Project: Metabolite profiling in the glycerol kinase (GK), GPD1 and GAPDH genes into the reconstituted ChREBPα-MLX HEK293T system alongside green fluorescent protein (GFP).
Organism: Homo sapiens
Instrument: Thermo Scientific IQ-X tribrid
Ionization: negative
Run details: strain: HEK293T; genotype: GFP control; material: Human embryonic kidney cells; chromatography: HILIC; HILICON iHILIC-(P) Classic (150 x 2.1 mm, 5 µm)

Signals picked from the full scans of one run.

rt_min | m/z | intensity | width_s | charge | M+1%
5.91 | 210.842 | 2.1e4 | 14 | - | -
5.91 | 152.048 | 2.1e4 | 8 | - | -
5.91 | 346.056 | 2.0e4 | 23 | - | -
5.91 | 162.023 | 1.9e4 | 12 | - | -
5.93 | 333.012 | 1.9e5 | 14 | 1 | 12
5.93 | 292.104 | 1.3e5 | 6 | - | -
5.93 | 228.010 | 1.2e5 | 11 | 1 | 6
5.93 | 170.833 | 8.6e4 | 8 | - | -
5.93 | 226.083 | 7.7e4 | 8 | - | -
5.93 | 798.334 | 6.7e4 | 8 | 1 | 38
5.93 | 172.830 | 5.2e4 | 9 | - | -
5.93 | 165.019 | 4.8e4 | 9 | - | -
5.93 | 332.016 | 4.8e4 | 15 | - | -
5.93 | 259.059 | 2.8e4 | 14 | - | -
5.93 | 276.091 | 2.4e4 | 9 | - | -
5.93 | 265.015 | 2.1e4 | 6 | - | -
5.93 | 388.172 | 1.9e4 | 8 | - | -
5.96 | 275.071 | 1.0e5 | 8 | - | -
5.96 | 216.099 | 7.9e4 | 9 | - | -
5.96 | 296.007 | 6.1e4 | 11 | - | -
5.96 | 373.984 | 4.2e4 | 9 | - | -
5.96 | 194.906 | 2.4e4 | 8 | - | -
5.96 | 252.000 | 2.3e4 | 9 | - | -
5.96 | 209.994 | 2.0e4 | 9 | - | -
5.96 | 211.991 | 1.8e4 | 9 | - | -
5.96 | 214.049 | 1.5e4 | 14 | - | -
5.96 | 163.840 | 1.5e4 | 25 | - | -
5.96 | 295.011 | 1.5e4 | 12 | - | -
5.96 | 340.998 | 1.4e4 | 8 | - | -
5.96 | 165.837 | 1.4e4 | 29 | - | -
5.99 | 286.912 | 1.9e5 | 32 | - | -
5.99 | 268.901 | 5.7e4 | 9 | - | -
5.99 | 312.908 | 4.8e4 | 9 | 1 | 23
5.99 | 450.173 | 3.7e4 | 9 | - | -
5.99 | 404.167 | 3.6e4 | 15 | 1 | 17
5.99 | 187.061 | 3.6e4 | 9 | - | -
5.99 | 336.898 | 2.9e4 | 6 | - | -
5.99 | 378.097 | 2.8e4 | 6 | - | -
5.99 | 270.898 | 2.6e4 | 9 | - | -
5.99 | 263.055 | 1.9e4 | 6 | - | -
5.99 | 356.146 | 1.9e4 | 8 | - | -
5.99 | 291.065 | 1.8e4 | 8 | - | -
5.99 | 234.931 | 1.6e4 | 9 | - | -
5.99 | 254.103 | 1.4e4 | 11 | - | -
5.99 | 440.144 | 1.4e4 | 15 | - | -
5.99 | 161.039 | 1.4e4 | 6 | - | -
6.01 | 175.072 | 1.7e5 | 9 | - | -
6.01 | 102.020 | 1.5e5 | 25 | - | -
6.01 | 315.131 | 3.6e4 | 8 | - | -
6.01 | 548.203 | 1.5e4 | 6 | - | -
6.01 | 224.093 | 1.4e4 | 15 | - | -
6.04 | 293.114 | 7.1e4 | 9 | - | -
6.04 | 319.097 | 4.8e4 | 9 | - | -
6.04 | 265.093 | 2.2e4 | 8 | - | -
6.04 | 199.054 | 1.7e4 | 8 | - | -
6.04 | 277.032 | 1.6e4 | 9 | - | -
6.06 | 249.055 | 6.6e4 | 8 | - | -
6.06 | 238.039 | 5.6e4 | 12 | - | -
6.06 | 361.007 | 4.9e4 | 8 | - | -
6.06 | 502.215 | 4.5e4 | 8 | - | -
6.06 | 303.120 | 3.7e4 | 11 | 1 | 22
6.06 | 201.124 | 3.1e4 | 8 | - | -
6.06 | 216.010 | 2.1e4 | 9 | - | -
6.06 | 331.984 | 1.9e4 | 12 | - | -
6.06 | 299.136 | 1.8e4 | 9 | - | -
6.06 | 349.125 | 1.5e4 | 6 | - | -
6.09 | 272.036 | 7.8e4 | 9 | - | -
6.09 | 232.082 | 5.2e4 | 9 | - | -
6.09 | 110.061 | 2.8e4 | 8 | - | -
6.09 | 274.033 | 2.8e4 | 8 | - | -
6.09 | 316.151 | 1.5e4 | 14 | - | -
6.11 | 125.001 | 2.1e5 | 9 | - | -
6.11 | 206.067 | 1.6e5 | 9 | - | -
6.11 | 81.046 | 1.5e5 | 6 | - | -
6.11 | 125.036 | 1.1e5 | 9 | - | -
6.11 | 246.080 | 5.3e4 | 7 | - | -
6.11 | 279.099 | 4.5e4 | 15 | - | -
6.11 | 78.986 | 3.7e4 | 10 | - | -
6.11 | 231.087 | 2.4e4 | 12 | - | -
6.11 | 201.077 | 2.1e4 | 9 | - | -
6.11 | 162.041 | 2.0e4 | 13 | - | -
6.14 | 119.035 | 2.1e5 | 4 | - | -
6.14 | 126.031 | 1.7e5 | 6 | - | -
6.14 | 293.068 | 1.5e5 | 7 | - | -
6.14 | 297.004 | 1.5e5 | 7 | - | -
6.14 | 218.103 | 1.4e5 | 13 | - | -
6.14 | 302.105 | 1.4e5 | 7 | - | -
6.14 | 191.020 | 1.3e5 | 10 | - | -
6.14 | 147.030 | 1.2e5 | 10 | - | -
6.14 | 237.124 | 1.2e5 | 24 | - | -
6.14 | 126.905 | 1.2e5 | 7 | - | -
6.14 | 74.025 | 1.1e5 | 15 | - | -
6.14 | 338.082 | 1.1e5 | 7 | - | -
6.14 | 248.973 | 8.8e4 | 13 | - | -
6.14 | 134.047 | 8.5e4 | 13 | - | -
6.14 | 136.863 | 8.2e4 | 15 | - | -
6.14 | 158.046 | 7.6e4 | 7 | - | -
6.14 | 289.086 | 7.5e4 | 7 | - | -
6.14 | 130.957 | 5.9e4 | 13 | - | -
6.14 | 112.040 | 5.7e4 | 13 | - | -
6.14 | 305.081 | 5.6e4 | 7 | - | -
6.14 | 197.808 | 5.5e4 | 7 | - | -
6.14 | 239.023 | 5.4e4 | 6 | - | -
6.14 | 195.811 | 5.3e4 | 7 | - | -
6.14 | 160.842 | 5.0e4 | 7 | - | -
6.14 | 171.831 | 4.8e4 | 7 | - | -
6.14 | 185.022 | 4.7e4 | 7 | - | -
6.14 | 150.033 | 4.7e4 | 6 | - | -
6.14 | 162.839 | 4.2e4 | 16 | - | -
6.14 | 152.884 | 4.1e4 | 13 | - | -
6.14 | 132.030 | 4.0e4 | 6 | - | -
6.14 | 340.079 | 3.9e4 | 7 | - | -
6.14 | 150.887 | 3.9e4 | 12 | - | -
6.14 | 156.066 | 3.7e4 | 13 | - | -
6.14 | 301.109 | 3.7e4 | 9 | - | -
6.14 | 144.085 | 3.6e4 | 9 | - | -
6.14 | 111.009 | 3.4e4 | 13 | - | -
6.14 | 273.099 | 3.4e4 | 12 | - | -
6.14 | 86.025 | 3.3e4 | 9 | - | -
6.14 | 327.181 | 3.2e4 | 10 | - | -
6.14 | 292.072 | 3.2e4 | 7 | - | -
6.14 | 74.962 | 3.0e4 | 4 | - | -
6.14 | 199.805 | 2.9e4 | 19 | - | -
6.14 | 337.086 | 2.6e4 | 9 | - | -
6.14 | 217.108 | 2.6e4 | 13 | - | -
6.14 | 279.039 | 2.4e4 | 12 | - | -
6.14 | 417.180 | 2.2e4 | 9 | - | -
6.14 | 229.108 | 2.2e4 | 16 | - | -
6.14 | 143.071 | 2.0e4 | 15 | - | -
6.14 | 217.071 | 2.0e4 | 9 | - | -
6.14 | 168.989 | 1.9e4 | 13 | - | -
6.14 | 265.039 | 1.9e4 | 6 | - | -
6.14 | 309.171 | 1.9e4 | 27 | - | -
6.14 | 247.082 | 1.8e4 | 9 | - | -
6.14 | 290.070 | 1.8e4 | 7 | - | -
6.14 | 259.082 | 1.8e4 | 6 | - | -
6.14 | 174.041 | 1.7e4 | 27 | - | -
6.14 | 308.187 | 1.5e4 | 15 | - | -
6.14 | 304.063 | 1.5e4 | 15 | - | -
6.14 | 219.087 | 1.5e4 | 19 | - | -
6.14 | 173.045 | 1.5e4 | 15 | - | -
6.14 | 110.025 | 1.4e4 | 18 | - | -
6.16 | 242.078 | 2.0e5 | 7 | 1 | 6
6.16 | 215.023 | 1.6e5 | 10 | - | -
6.16 | 246.044 | 1.5e5 | 7 | - | -
6.16 | 245.114 | 1.4e5 | 12 | 1 | 11
6.16 | 188.075 | 1.3e5 | 10 | - | -
6.16 | 217.042 | 1.1e5 | 12 | - | -
6.16 | 169.834 | 1.0e5 | 9 | - | -
6.16 | 88.040 | 1.0e5 | 15 | - | -
6.16 | 274.999 | 1.0e5 | 7 | - | -
6.16 | 215.055 | 1.0e5 | 6 | - | -
6.16 | 135.895 | 9.8e4 | 9 | - | -
6.16 | 277.073 | 9.6e4 | 9 | - | -
6.16 | 295.007 | 9.5e4 | 7 | - | -
6.16 | 167.837 | 9.2e4 | 10 | - | -
6.16 | 207.978 | 9.1e4 | 10 | - | -
6.16 | 127.015 | 8.7e4 | 13 | - | -
6.16 | 209.976 | 8.6e4 | 10 | - | -
6.16 | 227.103 | 8.1e4 | 13 | - | -
6.16 | 265.148 | 7.3e4 | 12 | - | -
6.16 | 187.042 | 6.5e4 | 10 | - | -
6.16 | 292.032 | 5.2e4 | 6 | - | -
6.16 | 189.077 | 5.2e4 | 9 | - | -
6.16 | 87.045 | 5.2e4 | 10 | - | -
6.16 | 100.040 | 5.1e4 | 15 | - | -
6.16 | 276.109 | 5.0e4 | 7 | - | -
6.16 | 256.989 | 4.7e4 | 7 | - | -
6.16 | 282.084 | 4.6e4 | 7 | - | -
6.16 | 103.040 | 4.5e4 | 13 | - | -
6.16 | 132.900 | 4.3e4 | 10 | - | -
6.16 | 276.996 | 4.2e4 | 4 | - | -
6.16 | 165.019 | 4.0e4 | 7 | - | -
6.16 | 221.012 | 3.7e4 | 6 | - | -
6.16 | 318.061 | 3.6e4 | 6 | - | -
6.16 | 215.065 | 3.4e4 | 6 | - | -
6.16 | 214.201 | 3.3e4 | 12 | - | -
6.16 | 137.892 | 3.2e4 | 9 | - | -
6.16 | 104.035 | 3.1e4 | 15 | - | -
6.16 | 109.041 | 3.1e4 | 13 | - | -
6.16 | 72.993 | 3.0e4 | 13 | - | -
6.16 | 148.991 | 2.9e4 | 6 | - | -
6.16 | 102.056 | 2.7e4 | 13 | - | -
6.16 | 321.095 | 2.6e4 | 6 | - | -
6.16 | 243.088 | 2.4e4 | 15 | - | -
6.16 | 114.379 | 2.4e4 | 6 | - | -
6.16 | 229.072 | 2.2e4 | 15 | - | -
6.16 | 221.066 | 2.2e4 | 6 | - | -
6.16 | 217.049 | 2.2e4 | 12 | - | -
6.16 | 261.098 | 2.1e4 | 7 | - | -
6.16 | 100.004 | 2.1e4 | 13 | - | -
6.16 | 140.072 | 2.1e4 | 10 | - | -
6.16 | 238.108 | 2.1e4 | 10 | - | -
6.16 | 175.061 | 2.1e4 | 4 | - | -
6.16 | 317.081 | 2.0e4 | 10 | - | -
6.16 | 284.775 | 2.0e4 | 22 | - | -
6.16 | 184.061 | 1.9e4 | 13 | - | -
6.16 | 282.098 | 1.8e4 | 6 | - | -
6.16 | 275.114 | 1.8e4 | 4 | - | -
6.16 | 295.097 | 1.8e4 | 10 | - | -
